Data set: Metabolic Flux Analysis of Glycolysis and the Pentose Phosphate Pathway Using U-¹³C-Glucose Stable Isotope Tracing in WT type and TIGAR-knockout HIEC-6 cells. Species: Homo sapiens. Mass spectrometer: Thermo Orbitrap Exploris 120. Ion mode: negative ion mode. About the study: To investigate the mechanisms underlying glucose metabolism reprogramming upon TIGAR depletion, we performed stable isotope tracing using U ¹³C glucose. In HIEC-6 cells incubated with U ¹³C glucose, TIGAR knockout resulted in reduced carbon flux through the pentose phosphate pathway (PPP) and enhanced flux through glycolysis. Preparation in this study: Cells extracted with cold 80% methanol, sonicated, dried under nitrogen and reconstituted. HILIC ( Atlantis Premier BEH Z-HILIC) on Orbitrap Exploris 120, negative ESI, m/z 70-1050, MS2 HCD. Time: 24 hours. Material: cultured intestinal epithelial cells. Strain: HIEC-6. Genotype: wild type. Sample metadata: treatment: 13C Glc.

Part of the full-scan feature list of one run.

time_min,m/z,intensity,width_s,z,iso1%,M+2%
1.24,165.837,4.8e5,7,-,-,-
1.24,163.840,4.6e5,5,-,-,-
1.24,144.866,2.1e5,4,-,-,-
1.25,82.954,4.6e5,2,-,-,-
1.26,168.989,7.3e5,2,-,-,-
1.26,118.927,2.5e5,3,-,-,-
1.27,82.954,3.6e5,1,-,-,-
1.27,600.325,3.4e5,33,-,-,-
1.27,134.047,2.0e5,10,-,-,-
1.27,136.892,1.0e6,2,-,-,-
1.28,599.320,1.2e6,37,-,-,-
1.28,101.061,2.1e5,3,-,-,-
1.32,168.989,7.9e5,8,-,-,-
1.32,119.947,3.0e5,3,-,-,-
1.33,234.976,1.1e6,11,-,-,-
1.33,136.892,1.0e6,4,-,-,-
1.33,181.051,6.5e5,4,1,10,-
1.33,163.840,4.7e5,2,-,-,-
1.33,126.905,3.0e5,1,-,-,-
1.34,165.837,4.3e5,4,-,-,-
1.34,116.972,2.2e5,5,-,-,-
1.35,142.925,3.0e5,6,-,-,-
1.35,144.866,2.0e5,6,-,-,-
1.35,135.895,3.7e5,3,-,-,-
1.36,126.905,2.2e6,2,-,-,-
1.36,226.830,6.7e5,2,-,-,-
1.36,597.305,3.3e5,30,-,-,-
1.36,159.939,5.0e5,8,-,-,-
1.36,119.947,2.9e5,2,-,-,-
1.36,144.067,2.0e5,5,-,-,-
1.37,198.088,1.5e6,4,1,9,-
1.37,135.031,2.7e5,1,-,-,-
1.38,160.936,1.2e6,2,-,-,-
1.38,136.892,1.1e6,2,-,-,-
1.38,118.927,3.0e5,6,-,-,-
1.38,279.039,6.1e5,4,1,10,35
1.38,248.079,2.8e5,4,1,20,-
1.38,200.056,2.3e5,4,-,-,-
1.38,277.018,2.2e5,4,1,17,-
1.39,243.062,1.4e6,4,1,11,1
1.40,119.947,3.0e5,2,-,-,-
1.41,136.892,9.3e5,1,-,-,-
1.41,135.031,1.5e6,4,-,-,-
1.41,234.957,2.1e5,3,-,-,-
1.42,168.990,6.4e5,1,-,-,-
1.43,118.927,2.7e5,1,-,-,-
1.44,117.929,1.2e6,13,-,-,-
1.44,273.128,2.1e5,9,-,-,-
1.44,112.052,8.9e5,4,1,6,3
1.44,190.037,3.3e5,7,-,-,-
1.45,136.892,9.5e5,3,-,-,-
1.45,114.934,5.5e5,30,-,-,-
1.45,159.939,4.5e5,4,-,-,-
1.45,118.927,3.3e5,2,-,-,-
1.45,99.926,2.4e5,28,-,-,-
1.45,291.992,2.3e5,5,1,12,-
1.45,121.030,1.3e6,4,1,9,-
1.45,192.067,9.7e5,5,1,19,-
1.45,114.949,2.8e5,14,-,-,-
1.45,73.029,2.4e5,2,-,-,-
1.46,154.947,2.6e5,14,-,-,-
1.47,142.925,2.4e5,2,-,-,-
1.47,201.025,2.1e5,9,-,-,-
1.47,229.930,2.7e5,28,-,-,-
1.47,73.029,2.4e5,2,-,-,-
1.48,136.892,8.9e5,5,-,-,-
1.48,135.895,3.5e5,11,-,-,-
1.48,110.976,3.1e5,2,-,-,-
1.48,83.025,2.9e5,4,-,-,-
1.48,116.972,2.4e5,9,-,-,-
1.49,168.989,7.3e5,5,-,-,-
1.49,271.940,2.3e5,27,-,-,-
1.49,160.936,1.1e6,7,-,-,-
1.49,159.939,4.6e5,2,-,-,-
1.50,142.925,3.1e5,6,-,-,-
1.50,165.837,2.8e5,2,-,-,-
1.50,116.972,2.2e5,1,-,-,-
1.51,234.976,1.2e6,6,-,-,-
1.51,119.947,2.8e5,2,-,-,-
1.52,194.906,1.6e6,2,-,-,-
1.52,141.017,1.2e6,2,-,-,-
1.53,159.939,4.6e5,2,-,-,-
1.53,119.947,3.1e5,1,-,-,-
1.53,234.976,1.2e6,1,-,-,-
1.53,165.837,2.7e5,4,-,-,-
1.53,163.840,2.4e5,4,-,-,-
1.54,141.017,1.3e6,4,-,-,-
1.54,160.936,1.1e6,1,-,-,-
1.54,116.972,2.5e5,2,-,-,-
1.55,209.046,7.1e5,4,1,12,-
1.55,159.939,4.7e5,2,-,-,-
1.55,121.030,2.6e5,3,-,-,-
1.55,116.972,2.2e5,1,-,-,-
1.56,234.976,1.2e6,2,-,-,-
1.56,119.947,2.9e5,1,-,-,-
1.56,114.949,2.4e5,2,-,-,-
1.56,160.936,8.4e5,1,-,-,-
1.56,158.082,2.9e5,3,1,14,-
1.57,168.989,6.8e5,4,-,-,-
1.57,161.914,9.0e5,1,-,-,-
1.57,190.859,4.0e5,1,-,-,-
1.57,144.866,3.9e5,1,-,-,-
1.57,146.863,3.1e5,1,-,-,-
1.58,171.885,1.7e6,1,-,-,-
1.58,217.878,1.0e6,1,-,-,-
1.58,106.919,3.6e5,1,-,-,-
1.58,192.856,2.3e5,1,-,-,-
1.58,173.882,5.3e5,2,-,-,-
1.58,216.880,4.8e5,1,-,-,-
1.59,225.927,8.6e5,1,-,-,-
1.59,235.844,4.5e5,4,-,-,-
1.60,541.816,2.6e5,3,-,-,-
1.60,202.079,1.8e6,3,-,-,-
1.60,161.914,1.7e6,2,-,-,-
1.60,225.927,1.6e6,1,-,-,-
1.60,486.876,5.7e5,3,-,-,-
1.60,245.888,5.4e5,2,-,-,-
1.60,201.071,4.7e5,3,1,22,23
1.60,245.886,4.3e5,2,-,-,-
1.60,316.921,4.2e5,3,-,-,-
1.60,201.900,2.5e5,3,-,-,-
1.60,241.923,2.1e5,4,-,-,-
1.60,249.892,1.9e6,3,-,-,-
1.60,231.944,9.4e5,3,-,-,-
1.60,168.989,8.5e5,4,-,-,-
1.60,201.906,8.1e5,2,-,-,-
1.60,401.899,8.0e5,3,-,-,-
1.60,502.850,3.5e5,3,-,-,-
1.60,626.794,2.5e5,3,-,-,-
1.61,247.898,1.0e6,3,-,-,-
1.61,115.921,5.9e5,3,-,-,-
1.61,587.828,4.3e5,2,-,-,-
1.61,456.839,3.8e5,3,-,-,-
1.61,417.873,3.4e5,3,-,-,-
1.61,757.783,2.7e5,2,-,-,-
1.61,557.791,2.6e5,2,-,-,-
1.61,203.087,1.2e6,3,-,-,-
1.61,334.978,4.9e5,2,-,-,-
1.61,371.861,3.7e5,3,-,-,-
1.62,656.831,3.3e5,3,-,-,-
1.62,672.805,3.1e5,3,-,-,-
1.62,203.082,3.0e5,3,-,-,-
1.62,201.906,6.8e5,2,-,-,-
1.62,571.854,4.7e5,3,-,-,-
1.62,73.029,3.8e5,10,-,-,-
1.62,101.061,2.7e5,19,-,-,-
1.63,141.017,9.7e5,1,-,-,-
1.63,240.925,2.2e5,5,-,-,-
1.64,116.929,2.1e6,1,-,-,-
1.64,217.878,1.2e6,2,-,-,-
1.64,216.880,4.9e5,2,-,-,-
1.64,120.032,2.3e5,13,-,-,-
1.64,171.885,2.0e6,2,-,-,-
1.64,219.875,4.5e5,2,-,-,-
1.64,144.866,4.1e5,2,-,-,-
1.64,190.859,4.0e5,1,-,-,-
1.64,146.863,3.5e5,1,-,-,-
1.64,192.856,2.5e5,2,-,-,-
1.65,136.892,7.2e5,1,-,-,-
1.65,135.895,2.5e5,4,-,-,-
1.65,134.895,2.1e6,2,-,-,-
1.65,194.906,1.1e6,1,-,-,-
1.66,168.989,6.3e5,3,-,-,-
1.66,158.082,5.1e5,4,-,-,-
1.67,134.895,2.0e6,2,-,-,-
1.67,119.947,2.7e5,2,-,-,-
1.67,114.949,2.0e5,2,-,-,-
1.68,170.833,2.1e5,4,-,-,-
1.69,158.082,4.5e5,2,-,-,-
1.69,119.947,2.8e5,6,-,-,-
1.69,114.949,2.1e5,1,-,-,-
1.69,129.019,3.0e5,4,1,7,-
1.69,142.925,2.1e5,4,-,-,-
1.70,85.029,4.0e5,5,1,6,-
1.70,136.892,6.7e5,4,-,-,-
1.71,190.054,2.0e5,2,1,10,-
1.71,117.929,7.3e5,7,-,-,-
1.72,159.939,3.7e5,5,-,-,-
1.72,194.906,1.5e6,6,-,-,-
1.73,168.989,6.0e5,2,-,-,-
1.73,178.051,6.8e5,2,1,9,-
1.73,159.939,4.0e5,2,-,-,-
1.73,114.934,3.8e5,13,-,-,-
1.74,160.936,8.4e5,1,-,-,-
1.74,136.892,5.3e5,2,-,-,-
1.74,229.930,2.5e5,28,-,-,-
1.74,168.989,5.6e5,1,-,-,-
1.74,170.833,2.4e5,2,-,-,-
1.75,191.984,2.8e5,32,-,-,-
1.76,136.892,4.6e5,3,-,-,-
1.76,154.947,2.1e5,28,-,-,-
1.76,117.929,7.0e5,3,-,-,-
1.76,271.940,2.7e5,28,-,-,-
1.77,160.935,9.5e5,4,-,-,-
1.77,170.833,2.4e5,1,-,-,-
1.78,160.936,9.7e5,1,-,-,-
1.78,85.004,2.8e5,2,-,-,-
1.79,119.947,2.3e5,2,-,-,-
1.79,151.026,1.1e6,2,-,-,-
1.79,201.026,4.2e5,11,-,-,-
